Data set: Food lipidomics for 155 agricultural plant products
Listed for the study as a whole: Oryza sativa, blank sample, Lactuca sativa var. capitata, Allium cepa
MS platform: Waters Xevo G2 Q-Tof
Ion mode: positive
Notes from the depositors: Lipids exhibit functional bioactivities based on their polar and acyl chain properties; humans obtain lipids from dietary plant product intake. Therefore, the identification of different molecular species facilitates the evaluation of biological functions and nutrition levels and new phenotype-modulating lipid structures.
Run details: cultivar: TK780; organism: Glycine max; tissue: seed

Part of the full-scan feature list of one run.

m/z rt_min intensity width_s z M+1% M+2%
295.2300 1.55 8.6e2 2 - - -
173.0811 1.55 5.7e2 13 - - -
269.1756 1.55 7.3e2 4 - - -
246.1752 1.55 7.1e2 3 - - -
614.4857 1.55 6.1e2 2 - - -
285.1705 1.55 6.0e2 9 - - -
267.2326 1.55 5.9e2 2 - - -
311.2935 1.56 1.4e3 10 - - -
211.0966 1.56 8.4e2 8 - - -
271.1490 1.56 7.5e2 5 - - -
272.1524 1.56 6.4e2 3 - - -
228.2008 1.57 1.6e3 3 - - -
267.1537 1.57 1.1e3 3 - - -
209.1184 1.57 1.1e3 4 - - -
139.1139 1.57 9.0e2 1 - - -
269.1409 1.57 8.2e2 7 - - -
272.1484 1.57 7.2e2 4 - - -
215.1284 1.57 7.2e2 2 - - -
253.1374 1.57 1.0e3 3 - - -
255.2348 1.57 8.4e2 2 - - -
271.1900 1.57 8.0e2 3 - - -
281.1404 1.57 7.6e2 2 - - -
302.1983 1.57 6.2e2 4 - - -
227.2010 1.57 1.2e3 12 - - -
225.1123 1.57 9.2e2 14 - - -
195.1239 1.57 6.2e2 8 - - -
280.1635 1.58 1.1e3 6 - - -
269.1805 1.58 6.9e2 3 - - -
185.1166 1.59 1.5e3 5 - - -
153.0916 1.59 1.0e3 9 - - -
253.1474 1.59 9.7e2 3 - - -
288.1862 1.59 9.5e2 2 - - -
263.1721 1.59 7.1e2 4 - - -
318.1926 1.60 1.1e3 4 - - -
251.1683 1.60 8.8e2 3 - - -
185.0792 1.60 8.6e2 8 - - -
293.1752 1.60 7.8e2 5 - - -
229.1074 1.60 6.8e2 5 - - -
309.2028 1.60 6.0e2 3 - - -
181.1231 1.61 9.4e2 5 - - -
139.0756 1.61 9.3e2 3 - - -
221.1177 1.61 7.6e2 7 - - -
216.1588 1.61 6.8e2 4 - - -
170.1289 1.62 1.7e3 19 - - -
205.0764 1.62 8.1e2 4 - - -
209.1586 1.62 6.7e2 4 - - -
139.0443 1.62 1.1e3 2 - - -
194.1205 1.62 8.0e2 4 - - -
262.1620 1.62 7.2e2 2 - - -
271.1592 1.62 6.9e2 1 - - -
237.1464 1.62 6.2e2 2 - - -
237.1849 1.62 5.8e2 6 - - -
251.1898 1.63 1.1e3 10 - - -
209.1182 1.63 9.4e2 8 - - -
229.1435 1.63 1.4e3 12 - - -
195.1386 1.63 7.4e2 2 - - -
213.1518 1.64 1.3e3 7 - - -
167.1070 1.64 1.1e3 10 - - -
157.0903 1.64 1.0e3 5 - - -
181.1195 1.64 7.0e2 2 - - -
271.1950 1.64 6.7e2 6 - - -
255.1637 1.64 1.1e3 6 - - -
227.1980 1.64 8.3e2 3 - - -
255.1932 1.64 7.8e2 3 - - -
573.2985 1.64 6.7e2 4 - - -
281.2493 1.65 8.8e2 6 - - -
304.1800 1.65 7.2e2 5 - - -
170.1350 1.65 7.1e2 6 - - -
211.1722 1.65 6.5e2 2 - - -
207.1403 1.65 5.9e2 3 - - -
261.2494 1.65 5.9e2 4 - - -
181.0879 1.65 5.8e2 5 - - -
171.1484 1.65 1.2e3 7 - - -
146.9814 1.65 9.6e2 32 - - -
255.1234 1.65 8.8e2 13 - - -
197.1543 1.65 8.2e2 9 - - -
253.1818 1.65 7.3e2 3 - - -
169.1231 1.65 7.0e2 10 - - -
195.1037 1.65 6.0e2 3 - - -
270.2472 1.65 6.0e2 2 - - -
251.1846 1.66 9.5e2 5 - - -
243.1234 1.66 7.4e2 7 - - -
179.1070 1.66 6.6e2 9 - - -
228.1977 1.67 1.8e3 9 - - -
271.1535 1.67 1.0e3 6 - - -
403.2327 1.67 9.1e2 10 - - -
211.0993 1.67 7.6e2 6 - - -
243.1577 1.67 6.6e2 6 - - -
251.1649 1.67 5.8e2 7 - - -
170.1257 1.69 1.3e3 6 - - -
245.1393 1.69 1.3e3 5 - - -
391.2842 1.69 9.2e2 11 - - -
288.1818 1.69 9.1e2 4 - - -
153.0933 1.69 8.7e2 6 - - -
197.1222 1.69 8.2e2 4 - - -
137.0983 1.69 7.8e2 12 - - -
225.1487 1.69 7.5e2 9 - - -
223.1255 1.69 6.8e2 4 - - -
542.3219 1.70 1.5e3 4 - - -
211.0942 1.70 8.3e2 5 - - -
